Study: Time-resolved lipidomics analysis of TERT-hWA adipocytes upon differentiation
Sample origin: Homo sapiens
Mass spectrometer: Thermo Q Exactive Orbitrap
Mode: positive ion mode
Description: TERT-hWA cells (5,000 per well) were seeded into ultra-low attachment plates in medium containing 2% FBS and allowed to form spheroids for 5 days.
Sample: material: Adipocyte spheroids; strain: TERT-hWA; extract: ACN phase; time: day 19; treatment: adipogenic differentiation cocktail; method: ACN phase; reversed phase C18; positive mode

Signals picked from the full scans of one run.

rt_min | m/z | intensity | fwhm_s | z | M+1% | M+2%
15.03 | 694.7196 | 6.6e4 | 19 | - | - | -
15.03 | 631.5548 | 5.3e4 | 16 | - | - | -
15.03 | 803.5447 | 4.5e4 | 35 | - | - | -
15.03 | 688.2013 | 4.0e4 | 35 | - | - | -
15.07 | 640.5887 | 6.9e4 | 29 | - | - | -
15.16 | 375.2145 | 4.6e4 | 78 | - | - | -
15.16 | 613.1843 | 4.5e4 | 67 | - | - | -
15.16 | 352.9836 | 4.1e4 | 35 | - | - | -
15.20 | 619.5284 | 9.5e4 | 13 | - | - | -
15.20 | 329.2303 | 6.8e4 | 335 | - | - | -
15.20 | 536.8794 | 4.4e4 | 38 | - | - | -
15.20 | 338.2691 | 3.9e4 | 29 | - | - | -
15.20 | 274.1887 | 3.6e4 | 19 | - | - | -
15.25 | 572.4366 | 4.5e4 | 46 | - | - | -
15.25 | 417.3779 | 4.1e4 | 46 | - | - | -
15.29 | 431.2384 | 5.3e4 | 168 | - | - | -
15.29 | 260.1942 | 4.3e4 | 27 | - | - | -
15.34 | 845.8003 | 4.6e4 | 27 | - | - | -
15.34 | 271.2272 | 4.5e4 | 54 | - | - | -
15.34 | 536.8037 | 3.9e4 | 35 | - | - | -
15.34 | 495.8347 | 3.7e4 | 13 | - | - | -
15.34 | 336.2386 | 3.6e4 | 22 | - | - | -
15.38 | 300.1811 | 5.3e4 | 242 | - | - | -
15.38 | 326.2543 | 4.6e4 | 43 | - | - | -
15.38 | 293.1364 | 4.6e4 | 38 | - | - | -
15.38 | 279.1804 | 3.6e4 | 27 | - | - | -
15.43 | 470.8129 | 3.7e4 | 67 | - | - | -
15.47 | 710.6307 | 1.6e5 | 27 | 1 | 52 | -
15.47 | 381.3414 | 3.8e4 | 30 | - | - | -
15.52 | 271.0332 | 7.3e4 | 859 | - | - | -
15.52 | 283.1756 | 4.1e4 | 78 | - | - | -
15.56 | 801.6862 | 8.5e4 | 48 | 1 | 53 | -
15.61 | 693.8372 | 3.7e4 | 45 | - | - | -
15.61 | 888.7670 | 3.7e4 | 32 | - | - | -
15.65 | 562.8187 | 4.8e4 | 54 | - | - | -
15.70 | 402.8251 | 4.2e4 | 53 | - | - | -
15.74 | 421.8893 | 4.3e4 | 59 | - | - | -
15.79 | 834.6812 | 1.5e5 | 13 | 1 | 54 | -
15.79 | 812.6991 | 1.4e5 | 13 | - | - | -
15.79 | 276.1196 | 4.1e4 | 107 | - | - | -
15.83 | 954.7577 | 4.1e4 | 24 | - | - | -
15.83 | 337.1625 | 3.6e4 | 27 | - | - | -
16.01 | 278.1317 | 4.0e4 | 40 | - | - | -
16.01 | 300.2538 | 3.9e4 | 19 | - | - | -
16.05 | 869.7222 | 5.2e4 | 19 | - | - | -
16.05 | 536.8788 | 4.9e4 | 48 | - | - | -
16.10 | 843.7052 | 7.5e4 | 11 | - | - | -
16.10 | 702.5376 | 5.4e4 | 61 | - | - | -
16.10 | 547.4733 | 4.5e4 | 16 | - | - | -
16.14 | 377.3270 | 4.6e4 | 335 | - | - | -
16.14 | 285.1693 | 4.0e4 | 40 | - | - | -
16.14 | 279.1804 | 3.9e4 | 40 | - | - | -
16.14 | 319.2847 | 3.8e4 | 32 | - | - | -
16.14 | 348.2024 | 3.5e4 | 32 | - | - | -
16.18 | 417.3780 | 3.5e4 | 19 | - | - | -
16.23 | 613.1841 | 4.1e4 | 19 | - | - | -
16.23 | 326.2544 | 3.7e4 | 19 | - | - | -
16.27 | 462.1474 | 6.5e4 | 174 | - | - | -
16.27 | 429.3196 | 3.7e4 | 45 | - | - | -
16.27 | 688.2010 | 3.7e4 | 24 | - | - | -
16.27 | 272.9419 | 3.7e4 | 24 | - | - | -
16.32 | 344.1860 | 4.3e4 | 32 | - | - | -
16.36 | 837.6830 | 6.0e4 | 43 | - | - | -
16.36 | 310.2010 | 6.0e4 | 69 | - | - | -
16.36 | 1032.7735 | 4.8e4 | 77 | - | - | -
16.36 | 383.1691 | 4.7e4 | 168 | - | - | -
16.36 | 666.6883 | 4.4e4 | 48 | - | - | -
16.36 | 283.1756 | 4.4e4 | 69 | - | - | -
16.36 | 375.2145 | 4.3e4 | 21 | - | - | -
16.36 | 640.8334 | 3.7e4 | 21 | - | - | -
16.41 | 286.1654 | 3.5e4 | 24 | - | - | -
16.50 | 536.8037 | 4.3e4 | 35 | - | - | -
16.50 | 273.1391 | 4.1e4 | 35 | - | - | -
16.50 | 867.7067 | 4.1e4 | 19 | - | - | -
16.50 | 368.4256 | 4.0e4 | 59 | - | - | -
16.54 | 736.6460 | 8.0e4 | 11 | - | - | -
16.54 | 544.8931 | 3.9e4 | 27 | - | - | -
16.54 | 284.1862 | 3.7e4 | 30 | - | - | -
16.59 | 741.6018 | 8.9e4 | 11 | - | - | -
16.59 | 647.5597 | 7.8e4 | 11 | - | - | -
16.63 | 400.8282 | 4.7e4 | 88 | - | - | -
16.63 | 337.1627 | 4.3e4 | 27 | - | - | -
16.63 | 855.8294 | 3.9e4 | 24 | - | - | -
16.68 | 399.2002 | 4.0e4 | 32 | - | - | -
16.68 | 378.3584 | 3.9e4 | 27 | - | - | -
16.68 | 470.8126 | 3.8e4 | 19 | - | - | -
16.72 | 684.6150 | 8.2e4 | 13 | - | - | -
16.72 | 689.5702 | 6.8e4 | 19 | - | - | -
16.81 | 379.2532 | 4.8e4 | 21 | - | - | -
16.81 | 448.3510 | 4.0e4 | 27 | - | - | -
16.81 | 285.1691 | 3.6e4 | 32 | - | - | -
16.81 | 601.4723 | 3.4e4 | 21 | - | - | -
16.90 | 888.7670 | 4.9e4 | 67 | - | - | -
16.90 | 320.2436 | 4.4e4 | 104 | - | - | -
16.90 | 393.2881 | 4.0e4 | 13 | - | - | -
16.94 | 921.3136 | 1.1e5 | 11 | 1 | 65 | -
16.94 | 920.3133 | 1.0e5 | 16 | - | - | -
16.94 | 344.1860 | 4.3e4 | 19 | - | - | -
16.94 | 289.1415 | 3.7e4 | 37 | - | - | -
17.08 | 272.2589 | 4.8e4 | 245 | - | - | -
